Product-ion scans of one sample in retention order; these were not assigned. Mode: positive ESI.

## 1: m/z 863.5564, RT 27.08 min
- 50-100%: 678.641 845.596 652.556
- 15-50%: 603.547 511.455 846.676 834.546 819.600
- 4-15%: 827.702 510.438

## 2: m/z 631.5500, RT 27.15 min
- 50-100%: 346.262 345.273
- 15-50%: 290.229 347.264 556.556 289.236 267.225 342.300 268.232 163.104

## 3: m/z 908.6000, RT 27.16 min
- 50-100%: 648.599 890.619 879.646
- 15-50%: 650.545 873.629 628.634 891.639 282.997
- 4-15%: 712.525 647.840

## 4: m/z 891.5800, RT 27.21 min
- 50-100%: 631.599
- 15-50%: 873.584 630.602 629.594
- 4-15%: 862.631 874.591 706.589 831.728 567.372 855.563

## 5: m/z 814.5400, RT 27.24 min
- 50-100%: 629.543
- 15-50%: 628.601
- 4-15%: 627.582 603.566 796.596 630.143
- 0-4%: 183.994

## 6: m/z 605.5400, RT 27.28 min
- 50-100%: 265.216
- 15-50%: 267.218 587.411 342.287 363.270 341.384 321.260 266.217 531.547 343.310

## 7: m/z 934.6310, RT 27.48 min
- 50-100%: 749.427
- 15-50%: 693.336 805.410 731.440
- 4-15%: 899.639 787.507 748.782 843.563 861.443 527.370

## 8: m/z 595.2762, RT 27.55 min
- 50-100%: 578.221
- 15-50%: 239.173 321.998
- 0-4%: 576.913

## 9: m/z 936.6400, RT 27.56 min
- 50-100%: 751.439 750.478
- 15-50%: 676.554 807.488 733.456 695.385 694.433 901.702
- 4-15%: 732.536 749.583

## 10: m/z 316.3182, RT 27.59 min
- 50-100%: 316.315
- 4-15%: 298.263 297.289 270.223
- 0-4%: 106.051 260.133 299.297 256.223 88.029

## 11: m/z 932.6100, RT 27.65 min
- 50-100%: 897.691
- 15-50%: 841.616 914.802 915.613 803.553 785.542 287.042
- 4-15%: 259.172 859.637 672.515

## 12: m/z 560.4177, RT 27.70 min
- 50-100%: 542.394 543.370 504.377
- 15-50%: 525.451 417.254
- 4-15%: 251.107 500.465 514.394 522.470 524.455

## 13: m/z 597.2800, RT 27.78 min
- 50-100%: 580.299
- 15-50%: 579.412 239.191
- 4-15%: 324.031 241.197 240.216 541.331 322.080 323.007
- 0-4%: 551.546

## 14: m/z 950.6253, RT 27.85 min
- 50-100%: 765.362 709.314
- 15-50%: 653.242 747.425 821.462
- 4-15%: 803.606 691.377 859.580 597.228 766.040

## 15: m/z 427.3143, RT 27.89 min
- 50-100%: 327.224
- 15-50%: 409.332
- 4-15%: 397.292 371.235 341.157 345.303
- 0-4%: 328.182 410.388 381.313

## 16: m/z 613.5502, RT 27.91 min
- 50-100%: 269.162 327.260
- 15-50%: 203.102 287.198 309.204 557.338 595.578 271.169
- 4-15%: 381.303 171.031

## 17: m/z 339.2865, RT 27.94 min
- 50-100%: 265.233 283.141 247.227
- 15-50%: 321.257 135.070 95.103 121.052 149.113 81.089
- 4-15%: 97.099

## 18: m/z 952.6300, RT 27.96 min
- 50-100%: 767.430 711.409 710.416 766.453
- 15-50%: 692.502 655.320 749.474 823.488
- 4-15%: 654.389 805.565

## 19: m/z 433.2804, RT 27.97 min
- 50-100%: 433.280 397.304
- 15-50%: 363.202
- 4-15%: 321.122 377.184 327.226 315.226
- 0-4%: 265.060 351.203 98.983

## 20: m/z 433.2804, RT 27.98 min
- 50-100%: 377.186 433.275 363.184
- 15-50%: 397.298
- 4-15%: 415.294 416.225 398.348
- 0-4%: 364.121 321.030 322.898

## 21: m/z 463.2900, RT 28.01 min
- 50-100%: 463.292 363.173
- 15-50%: 427.303
- 4-15%: 445.273 433.276 407.239
- 0-4%: 184.001 196.958 446.147 381.266

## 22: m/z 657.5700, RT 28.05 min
- 50-100%: 372.294 371.320 342.326 341.310
- 15-50%: 203.136 373.276 204.138 298.252 201.143 215.155

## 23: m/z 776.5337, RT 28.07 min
- 50-100%: 591.557
- 15-50%: 577.550 758.584
- 0-4%: 183.997

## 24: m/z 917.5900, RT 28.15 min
- 50-100%: 657.560
- 15-50%: 656.586 899.633 655.608
- 4-15%: 888.644 371.214 372.320 565.253
- 0-4%: 889.517 904.669

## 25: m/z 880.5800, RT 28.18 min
- 50-100%: 862.577 605.596
- 15-50%: 863.662 621.534 793.540 845.673
- 4-15%: 291.262 681.652 695.684 184.135

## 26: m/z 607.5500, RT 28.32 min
- 50-100%: 266.189 265.200 267.210
- 15-50%: 268.200 589.485 322.249 532.534 247.186 551.435 248.200

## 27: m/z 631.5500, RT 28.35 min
- 50-100%: 342.268 341.271
- 15-50%: 343.277 346.235
- 4-15%: 345.238 293.224 265.205 272.202 271.195 613.465

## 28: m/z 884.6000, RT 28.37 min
- 50-100%: 866.619
- 15-50%: 624.520 867.597 849.721 848.742
- 4-15%: 307.263 283.065 184.009 508.361 625.634

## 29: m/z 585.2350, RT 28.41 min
- 50-100%: 568.141
- 15-50%: 211.120
- 4-15%: 339.977
- 0-4%: 568.855 566.554

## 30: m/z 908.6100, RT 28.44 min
- 50-100%: 648.503 890.595
- 15-50%: 879.662 891.710 650.613 282.964 873.596
- 4-15%: 647.559 628.592 872.585

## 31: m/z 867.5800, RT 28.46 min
- 50-100%: 849.608
- 15-50%: 656.661 769.556 729.510 682.668
- 4-15%: 850.521 655.624 627.582 607.633 585.555

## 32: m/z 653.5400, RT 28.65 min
- 50-100%: 653.535 341.272
- 15-50%: 369.250 367.273 597.274 267.178 213.091 635.543 342.267
- 4-15%: 171.043

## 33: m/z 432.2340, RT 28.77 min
- 50-100%: 397.305
- 15-50%: 98.983 351.201 311.293 119.085
- 4-15%: 162.974 187.790 363.199 429.033 356.004

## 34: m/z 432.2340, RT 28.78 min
- 50-100%: 415.239
- 15-50%: 414.328 397.330 413.383 376.245
- 4-15%: 320.928 311.298 351.230 363.194 322.930

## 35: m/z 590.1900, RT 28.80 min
- 50-100%: 573.403
- 15-50%: 572.496
- 4-15%: 571.499
- 0-4%: 449.374 530.421 307.266 534.425 520.339 314.265 442.311

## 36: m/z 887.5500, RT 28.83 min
- 50-100%: 627.518 282.948
- 15-50%: 605.563
- 4-15%: 645.535 869.611
- 0-4%: 603.241 341.229 264.945 628.461

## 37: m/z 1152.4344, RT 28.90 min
- 50-100%: 1134.072 1134.896 768.398
- 15-50%: 1089.677 1067.540 1088.950 1061.785 1106.864 1135.626 884.766

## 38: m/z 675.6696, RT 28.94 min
- 50-100%: 184.072
- 15-50%: 185.076
- 4-15%: 186.076
- 0-4%: 338.340 163.110 173.131

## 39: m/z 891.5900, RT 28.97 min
- 50-100%: 631.605 873.658
- 15-50%: 706.629 539.371 607.415 874.740 831.726 862.678
- 4-15%: 845.575 507.353

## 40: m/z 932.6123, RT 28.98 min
- 50-100%: 914.695 286.945 932.617
- 15-50%: 902.417 691.459 915.699
- 4-15%: 876.642 802.868 617.424 896.557

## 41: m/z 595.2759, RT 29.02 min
- 50-100%: 578.261
- 15-50%: 321.962 239.147
- 4-15%: 577.630 539.230
- 0-4%: 576.597

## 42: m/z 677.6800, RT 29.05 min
- 50-100%: 339.333 340.271 338.320
- 4-15%: 321.281 184.034 660.530 621.522 661.366 322.315 659.559

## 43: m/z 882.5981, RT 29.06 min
- 50-100%: 622.591 864.560
- 15-50%: 795.552 865.480 623.559 796.379
- 4-15%: 621.696 627.675 601.575 625.526

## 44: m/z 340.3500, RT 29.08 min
- 50-100%: 322.312 304.305
- 4-15%: 323.294 305.308
- 0-4%: 255.244 269.260 283.283 241.218 321.361 227.205

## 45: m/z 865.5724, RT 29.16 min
- 50-100%: 680.612 847.605
- 15-50%: 654.674 848.525 605.653
- 4-15%: 649.556 819.571 679.619 653.825 767.528

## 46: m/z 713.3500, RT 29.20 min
- 50-100%: 696.354
- 15-50%: 579.483 578.471 695.513
- 4-15%: 650.313 657.456 683.517 678.448
- 0-4%: 298.354 577.665

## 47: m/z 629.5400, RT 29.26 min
- 50-100%: 341.272
- 15-50%: 342.266 345.232
- 4-15%: 343.276 271.194 289.207
- 0-4%: 267.191 327.312 573.546 203.138

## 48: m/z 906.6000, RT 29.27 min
- 50-100%: 888.592
- 15-50%: 889.741 646.589 863.371 645.706
- 4-15%: 301.020 519.783 604.498 311.291 283.003

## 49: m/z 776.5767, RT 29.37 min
- 50-100%: 591.582 758.602 184.009
- 15-50%: 577.543
- 0-4%: 184.875 419.390

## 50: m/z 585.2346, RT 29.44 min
- 50-100%: 568.154
- 15-50%: 211.145
- 4-15%: 339.976 529.354
- 0-4%: 566.523

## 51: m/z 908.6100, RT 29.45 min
- 50-100%: 648.483
- 15-50%: 890.623 283.063 650.585
- 4-15%: 873.685 647.530 626.688 628.675 891.523 286.939

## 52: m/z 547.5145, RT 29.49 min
- 50-100%: 210.144 530.490
- 15-50%: 227.165
- 4-15%: 531.150 529.558
- 0-4%: 512.501 209.196

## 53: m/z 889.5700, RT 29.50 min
- 50-100%: 283.016
- 15-50%: 184.072 284.020 607.549
- 4-15%: 285.021 265.005 606.547 505.225 629.539 410.078

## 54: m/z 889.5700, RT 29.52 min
- 50-100%: 629.581
- 15-50%: 282.961 871.635 628.654 505.268
- 4-15%: 607.606 605.463 627.553 872.534 283.992

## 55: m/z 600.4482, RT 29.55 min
- 50-100%: 313.233
- 15-50%: 314.242 583.524
- 4-15%: 582.453 513.365 269.169 270.259 544.395 581.736
- 0-4%: 203.143

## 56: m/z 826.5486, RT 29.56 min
- 50-100%: 184.072
- 15-50%: 341.302
- 4-15%: 627.530 102.054 95.085 203.178
- 0-4%: 185.076 119.085 133.100 109.100

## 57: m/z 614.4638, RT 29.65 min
- 50-100%: 597.378 596.416 327.256
- 15-50%: 328.294 579.435 558.402
- 4-15%: 269.324 359.100 358.183 271.269

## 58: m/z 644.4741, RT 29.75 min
- 50-100%: 132.079 627.440 626.560
- 15-50%: 359.356 341.284 355.309 356.333 609.517 360.289 285.281

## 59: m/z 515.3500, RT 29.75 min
- 50-100%: 459.290
- 15-50%: 458.287 403.195
- 4-15%: 403.235 402.224 347.137
- 0-4%: 415.315 457.284 363.248 433.324

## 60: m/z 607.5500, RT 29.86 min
- 50-100%: 298.275
- 15-50%: 266.222 265.208 590.508 551.354 267.231 268.232
- 4-15%: 589.490 342.283 533.506

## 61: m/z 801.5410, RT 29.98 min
- 50-100%: 219.181
- 15-50%: 784.537 783.673 184.046
- 4-15%: 728.502 782.672 203.099 620.490 621.488 616.497

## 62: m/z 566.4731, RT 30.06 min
- 50-100%: 548.491
- 15-50%: 298.275
- 4-15%: 549.562 356.226 295.162 316.314
- 0-4%: 510.432

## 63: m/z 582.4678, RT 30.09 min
- 50-100%: 582.473
- 15-50%: 372.295 564.468 298.267 373.295 316.293
- 0-4%: 565.460 526.251 299.271 354.287

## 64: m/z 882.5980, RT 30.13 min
- 50-100%: 622.613 864.738
- 15-50%: 795.609 283.024 621.504
- 4-15%: 863.806 627.616 623.619 847.533 697.495

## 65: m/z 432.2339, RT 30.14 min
- 50-100%: 312.295
- 15-50%: 311.292 313.298 98.983
- 0-4%: 210.945 298.309 222.072 99.000 368.251 395.152

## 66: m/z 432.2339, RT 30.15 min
- 50-100%: 312.256 415.224
- 15-50%: 311.257 414.270 313.244
- 4-15%: 320.878 376.280 322.915 413.310 397.384

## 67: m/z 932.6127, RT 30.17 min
- 50-100%: 932.616 914.638 547.330 255.234 286.996
- 15-50%: 897.473 672.562 886.626 310.301 291.255

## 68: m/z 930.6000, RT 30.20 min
- 50-100%: 912.655 309.238 895.817
- 15-50%: 305.351 894.769 287.124 913.556 670.608
- 4-15%: 635.584 871.787

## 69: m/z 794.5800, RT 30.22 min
- 50-100%: 609.575 184.000 776.564 607.577
- 15-50%: 523.562 653.580 608.597 408.244 777.551 549.504

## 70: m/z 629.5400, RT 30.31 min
- 50-100%: 341.296
- 15-50%: 342.280 345.245 343.280
- 4-15%: 271.204 289.204 267.235
- 0-4%: 611.544 555.525 269.209

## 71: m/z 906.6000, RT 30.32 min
- 50-100%: 888.596 646.509
- 15-50%: 889.577 877.566
- 4-15%: 871.640 846.630 819.576 898.047 645.577 650.414

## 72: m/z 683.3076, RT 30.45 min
- 50-100%: 666.333
- 15-50%: 665.676 624.504 549.444
- 4-15%: 627.484 364.364 365.307 309.289 623.183 648.387

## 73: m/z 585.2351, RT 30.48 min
- 50-100%: 568.143
- 15-50%: 211.158
- 4-15%: 340.010 529.421 566.497
- 0-4%: 298.341

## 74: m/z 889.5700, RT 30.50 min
- 50-100%: 629.582
- 15-50%: 255.182 871.600 505.245 628.619 282.979
- 4-15%: 256.181 627.560 607.610 605.515

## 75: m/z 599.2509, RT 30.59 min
- 50-100%: 582.153
- 15-50%: 313.229 225.141 339.938
- 0-4%: 269.173 543.340

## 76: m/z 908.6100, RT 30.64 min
- 50-100%: 648.568
- 15-50%: 890.635 650.622 647.632
- 4-15%: 282.952 873.596 626.522 628.591 891.408 284.168

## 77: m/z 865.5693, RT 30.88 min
- 50-100%: 184.072
- 15-50%: 289.084
- 4-15%: 185.075 207.996
- 0-4%: 625.270 399.245 773.600 525.182 682.640 716.776

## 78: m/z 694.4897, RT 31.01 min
- 50-100%: 607.418 337.254
- 15-50%: 676.395 319.301 638.486 184.006 677.555
- 4-15%: 553.593 301.256 666.497

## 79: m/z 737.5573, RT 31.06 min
- 50-100%: 183.991
- 15-50%: 737.547 719.530 184.983
- 4-15%: 720.569 263.282 475.303
- 0-4%: 639.511 601.581 552.591

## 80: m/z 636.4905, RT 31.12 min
- 50-100%: 183.991
- 15-50%: 581.275
- 4-15%: 619.275 618.601
- 0-4%: 636.483 620.180 184.824

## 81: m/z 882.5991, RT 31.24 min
- 50-100%: 622.498
- 15-50%: 864.654 795.520 621.562 623.531 282.967 865.566
- 4-15%: 724.592 779.624 683.672

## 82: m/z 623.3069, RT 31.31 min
- 50-100%: 606.218 267.205
- 15-50%: 567.306 321.961
- 4-15%: 511.290
- 0-4%: 249.221

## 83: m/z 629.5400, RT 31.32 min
- 50-100%: 341.294
- 15-50%: 342.290 345.264 343.293
- 4-15%: 271.208 289.220 267.232
- 0-4%: 611.519 555.534 203.153

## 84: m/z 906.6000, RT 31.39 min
- 50-100%: 646.579 888.674
- 15-50%: 889.692 283.037 664.547 645.594 821.687
- 4-15%: 864.682 651.557 521.359

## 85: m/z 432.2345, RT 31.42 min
- 50-100%: 415.213 376.210 312.264
- 15-50%: 320.894 322.951 414.259 311.266
- 4-15%: 375.202 320.163 313.294

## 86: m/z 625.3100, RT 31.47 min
- 50-100%: 608.200
- 15-50%: 267.185 339.231
- 4-15%: 323.991 569.317 341.343 269.200 268.323 322.042 568.379

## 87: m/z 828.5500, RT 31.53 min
- 50-100%: 629.572 184.028
- 15-50%: 643.566 810.669
- 4-15%: 628.590 627.563
- 0-4%: 630.195 809.690 741.484 508.412

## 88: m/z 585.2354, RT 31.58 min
- 50-100%: 568.128 529.324
- 15-50%: 211.136 340.036
- 4-15%: 341.340 473.285
- 0-4%: 566.417 529.939

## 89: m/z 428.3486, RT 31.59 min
- 50-100%: 355.130 298.999
- 15-50%: 288.266 411.264 410.432 354.118 243.037
- 4-15%: 341.016 318.911 311.274

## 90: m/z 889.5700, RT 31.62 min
- 50-100%: 629.587
- 15-50%: 505.269 283.010 871.531 628.591
- 4-15%: 627.672 872.715 607.687 285.038 283.963

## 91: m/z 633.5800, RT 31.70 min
- 50-100%: 293.251 616.407
- 15-50%: 349.274 573.375 617.411 267.201 275.207 559.525 615.505 294.183

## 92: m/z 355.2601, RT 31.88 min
- 50-100%: 299.132
- 15-50%: 227.035 283.104 337.231
- 4-15%: 266.973 327.172 243.077 281.174 285.204 338.253

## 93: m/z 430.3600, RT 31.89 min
- 50-100%: 311.295 357.152
- 15-50%: 412.378 356.068 320.925 301.124 300.209 413.239 318.906 342.043

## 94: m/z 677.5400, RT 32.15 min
- 50-100%: 184.072
- 15-50%: 185.075
- 4-15%: 186.076

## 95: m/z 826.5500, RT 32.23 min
- 50-100%: 184.072
- 15-50%: 341.302 222.012 627.529
- 4-15%: 102.054 605.545 203.178 95.085
- 0-4%: 185.075 120.965

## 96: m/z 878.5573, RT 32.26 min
- 50-100%: 184.018 860.637
- 15-50%: 536.537
- 4-15%: 568.330 550.383
- 0-4%: 861.742 554.623 605.684 577.586 578.607

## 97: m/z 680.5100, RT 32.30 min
- 50-100%: 184.072
- 15-50%: 185.075
- 4-15%: 186.076

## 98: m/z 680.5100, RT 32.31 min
- 50-100%: 184.015
- 15-50%: 185.002
- 4-15%: 186.044 624.387

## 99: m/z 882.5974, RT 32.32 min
- 50-100%: 184.072 720.533
- 15-50%: 721.534 283.017 185.076
- 4-15%: 186.077 286.989 284.018 365.100 124.999

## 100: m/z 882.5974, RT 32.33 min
- 50-100%: 882.589
- 15-50%: 622.495
- 4-15%: 864.701 283.040 721.600 720.581 623.553 697.442 795.625
- 0-4%: 865.576

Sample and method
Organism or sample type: Homo sapiens
Acquired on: LTQ Orbitrap Velos
Preparation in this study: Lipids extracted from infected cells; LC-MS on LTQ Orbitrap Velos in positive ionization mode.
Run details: method: lipidomics, positive ionization, LTQ Orbitrap Velos; treatment: icSARS-CoV delta ORF6 mutant infection; time: 24 h post-infection; material: cells; dose: MOI 5; strain: 2B4
Dataset: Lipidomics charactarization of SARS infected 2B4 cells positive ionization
